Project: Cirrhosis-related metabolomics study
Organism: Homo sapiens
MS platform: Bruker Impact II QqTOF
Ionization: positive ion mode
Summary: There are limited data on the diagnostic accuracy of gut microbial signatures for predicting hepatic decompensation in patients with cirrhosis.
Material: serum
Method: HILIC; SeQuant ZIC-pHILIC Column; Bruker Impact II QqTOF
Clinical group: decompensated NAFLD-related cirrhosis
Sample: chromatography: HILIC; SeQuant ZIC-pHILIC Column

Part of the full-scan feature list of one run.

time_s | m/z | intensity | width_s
1236 | 311.207 | 9.8e2 | 48
1236 | 177.012 | 6.3e2 | 9
1238 | 329.217 | 7.0e2 | 4
1240 | 159.001 | 8.7e2 | 16
1240 | 315.238 | 8.4e2 | 24
1240 | 163.023 | 6.6e2 | 7
1241 | 155.979 | 8.5e2 | 84
1241 | 140.073 | 7.3e2 | 32
1243 | 177.012 | 5.6e2 | 11
1246 | 125.075 | 5.3e2 | 5
1246 | 177.012 | 5.6e2 | 11
1247 | 163.023 | 6.1e2 | 4
1247 | 277.019 | 4.8e2 | 5
1247 | 217.044 | 6.6e2 | 27
1248 | 173.991 | 6.0e2 | 5
1249 | 246.212 | 6.8e2 | 16
1250 | 329.217 | 5.7e2 | 15
1252 | 163.024 | 8.6e2 | 12
1252 | 305.973 | 5.5e2 | 15
1254 | 311.207 | 7.6e2 | 12
1254 | 217.043 | 5.9e2 | 3
1256 | 116.990 | 7.1e2 | 12
1260 | 125.076 | 4.2e2 | 2
1261 | 159.001 | 8.8e2 | 11
1263 | 246.212 | 6.4e2 | 3
1263 | 173.990 | 6.6e2 | 6
1265 | 140.074 | 5.1e2 | 2
1266 | 128.075 | 4.6e2 | 3
1267 | 163.022 | 5.0e2 | 3
1267 | 311.204 | 5.1e2 | 3
1269 | 277.019 | 4.3e2 | 2
1269 | 159.002 | 7.1e2 | 15
1273 | 305.974 | 8.2e2 | 11
1275 | 329.218 | 5.9e2 | 23
1279 | 219.059 | 4.2e2 | 3
1281 | 177.012 | 7.0e2 | 35
1282 | 143.059 | 4.3e2 | 2
1283 | 235.054 | 7.0e2 | 7
1285 | 73.068 | 5.8e2 | 7
1285 | 140.073 | 6.1e2 | 4
1286 | 246.212 | 6.0e2 | 20
1286 | 173.990 | 4.7e2 | 4
1287 | 143.059 | 5.5e2 | 2
1287 | 116.990 | 6.8e2 | 44
1288 | 217.044 | 9.1e2 | 19
1290 | 125.076 | 4.3e2 | 2
1291 | 173.991 | 5.6e2 | 4
1292 | 219.059 | 4.8e2 | 6
1292 | 246.212 | 4.4e2 | 6
1293 | 140.073 | 5.4e2 | 5
1297 | 159.001 | 7.6e2 | 16
1298 | 173.991 | 4.3e2 | 3
1298 | 329.218 | 8.0e2 | 16
1300 | 237.070 | 4.9e2 | 4
1300 | 163.023 | 7.2e2 | 17
1305 | 217.044 | 7.6e2 | 24
1305 | 143.059 | 4.9e2 | 4
1306 | 219.060 | 4.1e2 | 2
1306 | 311.207 | 9.7e2 | 51
1312 | 82.030 | 6.0e2 | 16
1312 | 305.973 | 9.4e2 | 33
1312 | 246.213 | 4.9e2 | 9
1316 | 235.055 | 5.6e2 | 7
1317 | 277.018 | 5.6e2 | 2
1319 | 329.218 | 6.8e2 | 15
1319 | 73.068 | 6.0e2 | 3
1321 | 140.073 | 6.3e2 | 2
1321 | 143.058 | 5.8e2 | 4
1323 | 116.990 | 7.2e2 | 22
1324 | 98.979 | 1.9e3 | 39
1327 | 125.075 | 3.8e2 | 5
1328 | 159.002 | 8.9e2 | 31
1331 | 116.990 | 6.5e2 | 3
1331 | 277.019 | 4.5e2 | 5
1332 | 177.012 | 7.0e2 | 50
1333 | 219.058 | 4.4e2 | 4
1334 | 173.989 | 6.3e2 | 3
1334 | 73.068 | 4.5e2 | 4
1335 | 311.206 | 9.1e2 | 18
1335 | 125.075 | 5.2e2 | 2
1335 | 163.023 | 8.8e2 | 21
1336 | 140.073 | 4.2e2 | 4
1337 | 116.990 | 5.0e2 | 4
1337 | 277.021 | 4.9e2 | 3
1338 | 159.001 | 8.0e2 | 5
1338 | 235.054 | 6.2e2 | 13
1343 | 329.218 | 6.8e2 | 11
1343 | 125.075 | 5.7e2 | 9
1344 | 305.973 | 7.7e2 | 16
1344 | 140.073 | 5.0e2 | 3
1344 | 73.068 | 4.6e2 | 5
1345 | 217.044 | 8.1e2 | 39
1346 | 329.216 | 6.9e2 | 3
1346 | 116.990 | 5.7e2 | 10
1349 | 163.023 | 5.0e2 | 4
1352 | 329.218 | 6.8e2 | 9
1352 | 143.059 | 6.5e2 | 14
1352 | 125.075 | 4.7e2 | 9
1355 | 177.012 | 6.7e2 | 7
1356 | 116.990 | 4.7e2 | 6
1357 | 81.034 | 9.5e2 | 9
1357 | 140.074 | 4.4e2 | 10
1361 | 195.022 | 3.7e2 | 3
1362 | 173.990 | 4.4e2 | 8
1363 | 155.979 | 9.2e2 | 54
1363 | 219.058 | 4.6e2 | 5
1363 | 157.022 | 1.2e3 | 3
1363 | 73.068 | 6.1e2 | 5
1364 | 217.044 | 7.8e2 | 13
1367 | 116.990 | 6.7e2 | 10
1367 | 140.073 | 6.4e2 | 3
1368 | 305.973 | 7.6e2 | 42
1368 | 82.030 | 1.0e3 | 12
1368 | 329.218 | 7.8e2 | 39
1373 | 177.012 | 7.4e2 | 7
1375 | 73.068 | 4.4e2 | 2
1376 | 125.075 | 4.9e2 | 8
1376 | 116.990 | 6.4e2 | 4
1378 | 219.059 | 5.7e2 | 9
1379 | 173.990 | 5.0e2 | 10
1380 | 177.013 | 5.7e2 | 7
1385 | 175.033 | 8.5e2 | 19
1387 | 177.012 | 8.6e2 | 9
1389 | 143.059 | 6.7e2 | 16
1390 | 163.023 | 8.9e2 | 54
1391 | 82.030 | 8.1e2 | 14
1391 | 140.073 | 5.2e2 | 4
1395 | 81.034 | 7.3e2 | 26
1396 | 116.990 | 6.5e2 | 8
1396 | 73.068 | 5.6e2 | 9
1398 | 177.012 | 6.1e2 | 1
1398 | 82.030 | 7.1e2 | 11
1399 | 305.971 | 7.2e2 | 4
1399 | 195.024 | 4.8e2 | 3
1399 | 125.076 | 4.3e2 | 2
1400 | 81.034 | 9.9e2 | 3
1400 | 155.979 | 7.1e2 | 24
1401 | 217.044 | 7.9e2 | 53
1401 | 173.992 | 4.6e2 | 3
1402 | 143.059 | 6.7e2 | 3
1405 | 159.002 | 8.0e2 | 24
1407 | 315.238 | 1.2e3 | 79
1408 | 329.218 | 8.7e2 | 18
1409 | 125.076 | 4.6e2 | 3
1410 | 82.030 | 7.0e2 | 11
1411 | 81.035 | 7.6e2 | 5
1412 | 219.059 | 5.8e2 | 6
1414 | 235.056 | 6.8e2 | 2
1414 | 177.013 | 5.7e2 | 4
1415 | 162.039 | 4.3e2 | 2
1415 | 305.973 | 9.3e2 | 36
1417 | 143.059 | 7.2e2 | 13
1419 | 163.024 | 7.0e2 | 7
1419 | 125.075 | 5.4e2 | 5
1421 | 235.056 | 5.6e2 | 5
1421 | 219.060 | 4.6e2 | 4
1424 | 81.035 | 7.1e2 | 17
1424 | 155.980 | 6.6e2 | 6
1425 | 82.030 | 5.9e2 | 18
1425 | 116.990 | 4.8e2 | 3
1428 | 329.218 | 7.4e2 | 15
1428 | 177.012 | 7.1e2 | 22
1428 | 235.056 | 4.7e2 | 5
1430 | 163.023 | 8.7e2 | 18
1430 | 219.061 | 5.2e2 | 3
1432 | 131.123 | 5.0e2 | 3
1433 | 143.059 | 7.4e2 | 18
1433 | 162.039 | 4.6e2 | 5
1434 | 205.071 | 4.5e2 | 4
1436 | 155.979 | 8.4e2 | 15
1436 | 125.075 | 4.7e2 | 5
1438 | 235.053 | 4.2e2 | 3
1439 | 173.992 | 4.0e2 | 3
1439 | 305.975 | 5.4e2 | 3
1439 | 82.029 | 5.5e2 | 4
1441 | 123.059 | 4.0e2 | 3
1442 | 143.059 | 5.8e2 | 11
1445 | 329.218 | 1.0e3 | 61
1445 | 125.076 | 6.2e2 | 7
1448 | 177.013 | 6.2e2 | 11
1448 | 82.030 | 6.3e2 | 12
1448 | 116.991 | 4.7e2 | 5
1449 | 305.974 | 6.8e2 | 11
1454 | 159.002 | 7.2e2 | 41
1454 | 128.075 | 5.6e2 | 5
1454 | 217.044 | 8.8e2 | 50
1455 | 143.059 | 7.7e2 | 11
1456 | 73.068 | 4.5e2 | 4
1456 | 155.979 | 7.9e2 | 16
1458 | 116.991 | 6.9e2 | 5
1460 | 305.974 | 7.2e2 | 9
1463 | 123.059 | 4.1e2 | 2
1464 | 116.990 | 7.1e2 | 2
1465 | 219.059 | 4.5e2 | 3
1465 | 147.118 | 4.0e2 | 2
1466 | 177.013 | 6.7e2 | 17
1467 | 305.974 | 6.3e2 | 3
1469 | 82.030 | 8.7e2 | 20
1470 | 81.035 | 7.4e2 | 9
1470 | 219.059 | 5.5e2 | 7
